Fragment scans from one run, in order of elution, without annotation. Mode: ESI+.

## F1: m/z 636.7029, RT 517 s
636.7034 : 999; 634.4951 : 31; 619.6931 : 31; 618.6896 : 66; 356.3810 : 32; 353.3904 : 60; 352.3851 : 181; 325.3568 : 38; 324.3537 : 183; 193.1037 : 25

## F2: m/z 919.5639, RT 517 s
919.5639 : 999; 902.5590 : 205; 901.5504 : 187; 622.2797 : 219; 592.2594 : 120; 591.2592 : 251; 579.2969 : 118; 578.2869 : 290; 563.2640 : 143; 506.2649 : 157

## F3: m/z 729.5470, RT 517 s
729.5438 : 620; 727.5333 : 289; 687.4382 : 67; 686.4402 : 253; 685.4370 : 447; 434.3058 : 324; 433.3032 : 999; 321.2293 : 63; 319.2145 : 235; 317.2001 : 64

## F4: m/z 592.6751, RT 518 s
592.6750 : 999; 590.6624 : 5; 590.5313 : 5; 590.4243 : 8; 533.2592 : 9; 352.3901 : 7; 340.3835 : 12; 312.3141 : 5; 282.2978 : 6; 234.2085 : 6

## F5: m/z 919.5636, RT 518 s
919.5641 : 999; 902.5551 : 160; 901.5506 : 244; 622.2789 : 251; 592.2624 : 144; 591.2599 : 330; 579.2917 : 116; 578.2900 : 307; 563.2633 : 164; 535.2637 : 111

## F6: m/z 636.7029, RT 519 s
636.7021 : 999; 634.5017 : 34; 633.5500 : 24; 619.6896 : 31; 618.6937 : 47; 356.3803 : 21; 353.3870 : 42; 352.3873 : 149; 325.3549 : 33; 324.3533 : 208

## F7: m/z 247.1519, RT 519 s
205.0878 : 26; 189.0956 : 32; 165.0923 : 107; 148.0646 : 275; 125.0650 : 71; 124.0619 : 999; 107.0332 : 41; 83.0278 : 52

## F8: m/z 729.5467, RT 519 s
729.5422 : 527; 727.5287 : 230; 687.4440 : 53; 686.4429 : 140; 685.4349 : 327; 434.3052 : 308; 433.3033 : 999; 431.2915 : 63; 321.2305 : 56; 319.2144 : 195

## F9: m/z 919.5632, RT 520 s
919.5631 : 999; 902.5579 : 159; 901.5521 : 228; 677.2976 : 127; 622.2772 : 273; 592.2629 : 247; 591.2585 : 465; 578.2866 : 324; 563.2622 : 149; 506.2670 : 131

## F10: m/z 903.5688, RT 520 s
903.5672 : 999; 887.5707 : 106; 886.5601 : 247; 885.5554 : 263; 607.2872 : 136; 606.2852 : 417; 521.2469 : 144; 520.2432 : 390; 519.2346 : 116; 492.2492 : 98

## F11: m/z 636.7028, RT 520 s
636.7017 : 999; 634.5034 : 22; 619.6952 : 25; 618.6932 : 65; 356.3794 : 21; 353.3901 : 34; 352.3846 : 162; 328.3499 : 22; 325.3586 : 49; 324.3532 : 147

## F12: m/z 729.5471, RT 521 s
729.5436 : 474; 727.5296 : 237; 686.4436 : 116; 685.4381 : 231; 434.3059 : 305; 433.3025 : 999; 431.2891 : 76; 321.2286 : 69; 319.2135 : 221; 317.2004 : 56

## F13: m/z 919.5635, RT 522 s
919.5601 : 999; 902.5620 : 133; 901.5496 : 173; 677.2980 : 197; 622.2778 : 211; 592.2626 : 211; 591.2586 : 608; 578.2851 : 206; 563.2603 : 137; 503.2412 : 100

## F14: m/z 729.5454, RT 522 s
729.5445 : 495; 727.5324 : 219; 686.4394 : 86; 685.4362 : 163; 434.3065 : 285; 433.3014 : 999; 431.2896 : 69; 321.2283 : 66; 319.2137 : 186; 317.1980 : 38

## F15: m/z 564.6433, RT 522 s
564.6430 : 999; 562.5174 : 16; 561.5195 : 22; 561.3887 : 18; 311.2881 : 20; 284.2826 : 18; 264.2585 : 18; 236.2241 : 15; 208.1882 : 54; 196.1879 : 14

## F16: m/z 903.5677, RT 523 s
903.5668 : 999; 886.5617 : 266; 885.5560 : 323; 607.2861 : 214; 606.2838 : 442; 521.2473 : 182; 520.2447 : 518; 519.2366 : 154; 492.2493 : 134; 460.2236 : 107

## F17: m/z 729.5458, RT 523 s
729.5440 : 539; 727.5294 : 239; 686.4446 : 81; 685.4370 : 138; 435.3121 : 45; 434.3055 : 296; 433.3035 : 999; 431.2871 : 95; 321.2304 : 81; 319.2146 : 185

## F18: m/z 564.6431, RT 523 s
564.6421 : 999; 562.5073 : 15; 561.5250 : 15; 561.3824 : 21; 311.2837 : 15; 282.2704 : 16; 264.2552 : 21; 226.2030 : 18; 208.1882 : 101; 196.1896 : 15

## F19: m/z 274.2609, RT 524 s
274.2614 : 999; 256.2475 : 149; 254.2315 : 106; 230.2303 : 66; 106.0578 : 121; 100.0464 : 70; 88.0470 : 104; 70.0329 : 73

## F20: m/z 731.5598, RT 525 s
731.5613 : 551; 729.5456 : 623; 728.5356 : 100; 435.3129 : 57; 434.3052 : 297; 433.3025 : 999; 431.2872 : 76; 321.2311 : 87; 320.2192 : 53; 319.2148 : 184

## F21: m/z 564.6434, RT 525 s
564.6426 : 999; 562.5170 : 17; 562.3783 : 12; 561.4604 : 12; 312.3523 : 12; 284.2810 : 15; 264.2563 : 28; 226.1973 : 19; 209.1858 : 15; 208.1887 : 123

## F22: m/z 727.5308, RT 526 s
727.5292 : 242; 686.4429 : 48; 685.4370 : 175; 434.3068 : 243; 433.3027 : 999; 431.2897 : 109; 377.3120 : 129; 321.2296 : 98; 320.2202 : 46; 319.2153 : 290

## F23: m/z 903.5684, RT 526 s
903.5679 : 999; 886.5624 : 242; 885.5584 : 236; 661.3025 : 171; 607.2864 : 186; 606.2836 : 379; 575.2655 : 206; 521.2480 : 145; 520.2437 : 434; 519.2367 : 152

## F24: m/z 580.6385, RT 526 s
580.6375 : 999; 578.6603 : 99; 563.6288 : 36; 562.6276 : 72; 352.3850 : 73; 325.3553 : 39; 324.3524 : 175; 297.3244 : 38; 296.3198 : 180; 268.2867 : 77

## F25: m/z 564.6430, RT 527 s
564.6428 : 999; 562.5067 : 20; 562.4513 : 17; 284.2868 : 20; 264.2535 : 55; 236.2217 : 24; 226.2004 : 34; 209.1912 : 38; 208.1887 : 160; 196.1914 : 18

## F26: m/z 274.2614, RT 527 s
274.2609 : 999; 257.2522 : 54; 256.2540 : 220; 255.2398 : 52; 254.2335 : 220; 212.2195 : 112; 106.0582 : 117; 102.0666 : 93; 100.0493 : 66

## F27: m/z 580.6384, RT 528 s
580.6384 : 999; 578.6595 : 100; 563.6331 : 32; 562.6260 : 76; 352.3854 : 68; 325.3558 : 59; 324.3525 : 178; 297.3241 : 49; 296.3200 : 194; 268.2867 : 84

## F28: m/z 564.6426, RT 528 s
564.6433 : 999; 561.5374 : 18; 561.3908 : 17; 548.5314 : 20; 311.2838 : 19; 264.2568 : 35; 226.2013 : 33; 209.1902 : 31; 208.1886 : 174; 196.1878 : 27

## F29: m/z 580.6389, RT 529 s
580.6387 : 999; 578.6586 : 92; 563.6289 : 35; 562.6274 : 79; 352.3857 : 69; 325.3559 : 43; 324.3523 : 192; 297.3235 : 42; 296.3203 : 161; 268.2874 : 80

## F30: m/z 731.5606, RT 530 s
731.5608 : 629; 729.5452 : 612; 728.5404 : 51; 435.3102 : 86; 434.3059 : 292; 433.3029 : 999; 431.2870 : 91; 321.2308 : 134; 320.2165 : 61; 319.2133 : 184

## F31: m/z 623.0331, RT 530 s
623.0305 : 490; 621.5273 : 39; 621.4897 : 31; 620.7072 : 999; 620.4601 : 32; 558.0056 : 55; 541.0095 : 27; 540.0032 : 163; 477.9847 : 93; 393.9668 : 29

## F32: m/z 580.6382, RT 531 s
580.6382 : 999; 578.6587 : 101; 563.6310 : 40; 562.6273 : 76; 352.3845 : 61; 325.3568 : 52; 324.3525 : 192; 297.3235 : 43; 296.3203 : 186; 268.2867 : 79

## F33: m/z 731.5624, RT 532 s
731.5636 : 704; 729.5468 : 699; 728.5370 : 99; 687.4478 : 59; 435.3124 : 78; 434.3062 : 271; 433.3005 : 999; 321.2286 : 80; 320.2159 : 64; 319.2142 : 269

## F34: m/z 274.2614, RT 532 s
274.2600 : 999; 256.2498 : 186; 255.2352 : 46; 254.2351 : 92; 230.2309 : 45; 230.1270 : 46; 106.0573 : 60; 88.0432 : 39

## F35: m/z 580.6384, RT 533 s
580.6378 : 999; 578.6588 : 109; 563.6304 : 30; 562.6274 : 83; 352.3859 : 57; 325.3563 : 48; 324.3530 : 186; 297.3228 : 44; 296.3197 : 183; 268.2878 : 77

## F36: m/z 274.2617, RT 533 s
274.2610 : 999; 256.2498 : 187; 254.2344 : 137; 230.2333 : 92; 230.1211 : 128; 212.2200 : 123; 106.0572 : 96; 100.0455 : 58; 88.0452 : 167

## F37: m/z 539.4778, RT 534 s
539.4753 : 999; 537.2888 : 69; 536.6079 : 157; 312.2853 : 98; 311.2835 : 412; 284.2832 : 257; 283.2538 : 220; 282.2690 : 103; 257.2569 : 75; 256.2491 : 405

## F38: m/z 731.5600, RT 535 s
731.5597 : 581; 729.5476 : 415; 728.5908 : 46; 687.4401 : 34; 451.3159 : 34; 435.3116 : 94; 434.3054 : 308; 433.3018 : 999; 321.2300 : 37; 319.2135 : 175

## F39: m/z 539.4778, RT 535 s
539.4791 : 999; 537.2582 : 84; 536.6077 : 118; 536.4761 : 70; 312.2859 : 87; 311.2830 : 337; 284.2814 : 284; 283.2509 : 262; 282.2661 : 133; 256.2509 : 483

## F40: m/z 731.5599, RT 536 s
731.5590 : 595; 729.5444 : 455; 713.5480 : 37; 435.3125 : 71; 434.3065 : 347; 433.3028 : 999; 321.2254 : 37; 320.2188 : 36; 319.2151 : 165; 317.1989 : 32

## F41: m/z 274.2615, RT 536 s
274.2603 : 999; 272.2454 : 54; 256.2484 : 219; 254.2335 : 95; 230.1225 : 48; 212.2209 : 67; 106.0583 : 92; 88.0458 : 150; 70.0321 : 40

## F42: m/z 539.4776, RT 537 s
539.4772 : 999; 537.2654 : 89; 536.6095 : 228; 312.2901 : 72; 311.2821 : 329; 284.2817 : 207; 283.2522 : 151; 257.2551 : 64; 256.2495 : 413; 102.0636 : 74

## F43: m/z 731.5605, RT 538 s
731.5603 : 443; 729.5461 : 370; 713.5454 : 24; 711.5294 : 41; 435.3108 : 46; 434.3047 : 293; 433.3026 : 999; 321.2279 : 37; 320.2169 : 27; 319.2132 : 152

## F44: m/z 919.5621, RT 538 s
919.5629 : 999; 917.5425 : 593; 901.5533 : 120; 899.5330 : 106; 875.5656 : 81; 607.2545 : 113; 593.2772 : 122; 591.2581 : 97; 504.2437 : 228; 503.2404 : 890

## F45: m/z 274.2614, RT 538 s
274.2619 : 999; 272.1443 : 61; 256.2466 : 150; 254.2335 : 152; 230.2309 : 74; 106.0590 : 121; 88.0445 : 65; 70.0314 : 86

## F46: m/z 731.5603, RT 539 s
731.5598 : 468; 729.5452 : 424; 713.5469 : 32; 711.5317 : 26; 435.3120 : 45; 434.3056 : 316; 433.3024 : 999; 321.2299 : 49; 320.2178 : 33; 319.2142 : 170

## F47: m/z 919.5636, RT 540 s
919.5630 : 710; 917.5485 : 808; 901.5544 : 125; 607.2550 : 81; 594.2786 : 91; 593.2792 : 125; 565.2498 : 78; 537.2482 : 118; 504.2436 : 423; 503.2405 : 999

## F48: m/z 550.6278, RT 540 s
550.6265 : 999; 548.5128 : 45; 547.4785 : 23; 547.3583 : 25; 534.5932 : 24; 335.1721 : 23; 298.3369 : 35; 297.3254 : 62; 296.3200 : 75; 145.1913 : 28

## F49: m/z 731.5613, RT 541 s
731.5607 : 466; 729.5445 : 386; 713.5429 : 27; 711.5303 : 23; 435.3096 : 58; 434.3054 : 298; 433.3021 : 999; 321.2302 : 37; 320.2173 : 43; 319.2138 : 155

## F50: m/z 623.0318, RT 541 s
623.0321 : 449; 620.7075 : 999; 558.0152 : 132; 540.0035 : 427; 477.9839 : 143; 475.9916 : 61; 455.9816 : 51; 415.9678 : 60; 393.9649 : 90; 351.9501 : 54

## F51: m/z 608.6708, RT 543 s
608.6702 : 999; 591.6650 : 30; 590.6599 : 67; 356.3789 : 24; 353.3893 : 57; 352.3855 : 187; 338.3708 : 10; 300.3134 : 21; 297.3237 : 46; 296.3203 : 198

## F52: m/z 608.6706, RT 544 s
608.6707 : 999; 591.6632 : 33; 590.6607 : 73; 356.3808 : 19; 353.3887 : 60; 352.3853 : 208; 324.3527 : 11; 300.3141 : 31; 297.3236 : 48; 296.3203 : 219

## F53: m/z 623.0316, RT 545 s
623.0314 : 631; 620.7069 : 999; 558.0173 : 205; 540.0034 : 596; 477.9868 : 275; 475.9935 : 140; 455.9812 : 121; 415.9661 : 100; 413.9725 : 87; 393.9633 : 161

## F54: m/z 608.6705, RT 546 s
608.6703 : 999; 591.6631 : 34; 590.6599 : 69; 356.3802 : 19; 353.3889 : 49; 352.3859 : 205; 300.3139 : 23; 297.3234 : 51; 296.3201 : 249; 282.3037 : 9

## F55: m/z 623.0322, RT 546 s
623.0315 : 999; 620.7071 : 943; 558.0146 : 271; 541.0109 : 98; 540.0039 : 741; 477.9864 : 289; 475.9890 : 153; 455.9843 : 147; 413.9719 : 86; 393.9638 : 222

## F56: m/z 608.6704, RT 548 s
608.6704 : 999; 591.6636 : 33; 590.6594 : 67; 356.3826 : 19; 353.3891 : 48; 352.3852 : 198; 324.3526 : 12; 300.3152 : 23; 297.3232 : 46; 296.3204 : 204

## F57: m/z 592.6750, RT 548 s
592.6749 : 999; 590.5464 : 9; 590.4780 : 5; 533.2459 : 7; 340.3830 : 6; 284.3211 : 12; 282.3021 : 6

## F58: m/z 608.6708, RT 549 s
608.6706 : 999; 591.6627 : 34; 590.6586 : 68; 356.3815 : 21; 353.3893 : 48; 352.3859 : 191; 324.3535 : 14; 300.3148 : 23; 297.3234 : 51; 296.3203 : 211

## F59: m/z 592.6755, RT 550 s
592.6747 : 999; 590.6575 : 6; 590.5385 : 10; 590.4694 : 7; 590.4214 : 6; 340.3853 : 8; 312.3131 : 7

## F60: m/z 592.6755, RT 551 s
592.6749 : 999; 590.5365 : 11; 533.2455 : 6; 340.3822 : 8; 284.3196 : 8; 107.0574 : 6

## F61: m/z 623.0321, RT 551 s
623.0322 : 999; 620.7060 : 312; 558.0162 : 272; 540.0043 : 833; 477.9855 : 309; 475.9892 : 163; 455.9827 : 164; 415.9684 : 106; 413.9700 : 120; 393.9625 : 157

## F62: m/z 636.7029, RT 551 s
636.7021 : 999; 634.5626 : 27; 634.5035 : 22; 633.5551 : 21; 619.6920 : 34; 618.6902 : 62; 353.3860 : 44; 352.3845 : 153; 325.3544 : 41; 324.3523 : 155

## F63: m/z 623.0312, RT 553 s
623.0311 : 999; 620.7066 : 287; 558.0139 : 297; 540.0040 : 902; 477.9850 : 355; 475.9883 : 213; 455.9833 : 184; 415.9651 : 129; 413.9713 : 137; 393.9637 : 187

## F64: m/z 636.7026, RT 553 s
636.7019 : 999; 634.5630 : 33; 634.4989 : 31; 618.6934 : 81; 356.3817 : 35; 353.3870 : 43; 352.3855 : 162; 325.3573 : 62; 324.3525 : 191; 284.2086 : 36

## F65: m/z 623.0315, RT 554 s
623.0319 : 999; 620.7061 : 224; 558.0151 : 243; 540.0051 : 900; 477.9859 : 317; 475.9897 : 229; 455.9819 : 177; 413.9714 : 111; 393.9634 : 181; 331.9452 : 120

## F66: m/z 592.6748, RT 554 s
592.6761 : 999; 590.5418 : 8; 340.3839 : 13; 289.8943 : 10; 283.2590 : 9; 216.9038 : 8; 184.8675 : 8; 177.0334 : 9; 175.1046 : 7; 158.9404 : 7

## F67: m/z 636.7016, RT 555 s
636.7037 : 999; 634.5615 : 36; 619.6929 : 41; 494.4875 : 44; 352.3868 : 94; 328.3461 : 40; 325.3537 : 46; 324.3531 : 137; 284.2103 : 61; 226.9380 : 51

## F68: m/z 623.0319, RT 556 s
623.0312 : 999; 620.7060 : 160; 558.0170 : 254; 540.0048 : 798; 477.9860 : 326; 475.9924 : 191; 455.9838 : 195; 415.9681 : 159; 413.9709 : 131; 393.9626 : 189

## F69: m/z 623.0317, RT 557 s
623.0311 : 999; 558.0146 : 256; 541.0081 : 97; 540.0041 : 876; 477.9846 : 296; 475.9899 : 166; 455.9825 : 153; 415.9663 : 113; 413.9713 : 116; 393.9635 : 182

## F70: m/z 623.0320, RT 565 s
623.0320 : 999; 558.0156 : 336; 541.0073 : 111; 540.0045 : 983; 477.9852 : 375; 475.9884 : 227; 455.9829 : 189; 415.9678 : 139; 413.9705 : 145; 393.9635 : 236

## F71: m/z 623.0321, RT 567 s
623.0319 : 999; 558.0166 : 248; 540.0043 : 851; 477.9858 : 306; 475.9909 : 189; 455.9835 : 159; 415.9681 : 117; 413.9713 : 117; 393.9653 : 202; 331.9444 : 109

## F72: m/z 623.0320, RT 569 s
623.0319 : 999; 558.0142 : 317; 540.0036 : 855; 477.9852 : 318; 475.9897 : 199; 455.9827 : 176; 415.9681 : 119; 413.9708 : 119; 393.9643 : 196; 331.9445 : 108

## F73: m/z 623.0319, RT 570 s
623.0323 : 999; 558.0157 : 287; 540.0037 : 891; 477.9854 : 316; 475.9897 : 190; 455.9824 : 180; 415.9677 : 100; 413.9712 : 118; 393.9636 : 189; 331.9448 : 91

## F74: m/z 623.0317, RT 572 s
623.0316 : 999; 558.0140 : 276; 541.0057 : 88; 540.0036 : 860; 477.9853 : 347; 475.9902 : 177; 455.9830 : 168; 415.9662 : 123; 413.9709 : 115; 393.9644 : 179

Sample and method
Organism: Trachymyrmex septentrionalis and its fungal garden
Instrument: impact HD
Study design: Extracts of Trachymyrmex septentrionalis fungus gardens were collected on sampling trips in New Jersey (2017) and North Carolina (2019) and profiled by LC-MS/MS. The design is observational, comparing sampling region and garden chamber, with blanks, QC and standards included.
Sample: latitude and longitude as deposited: 39.71 N, 74.66 W; extract: dichloromethane:methanol 2:1; material: fungus garden
Dataset: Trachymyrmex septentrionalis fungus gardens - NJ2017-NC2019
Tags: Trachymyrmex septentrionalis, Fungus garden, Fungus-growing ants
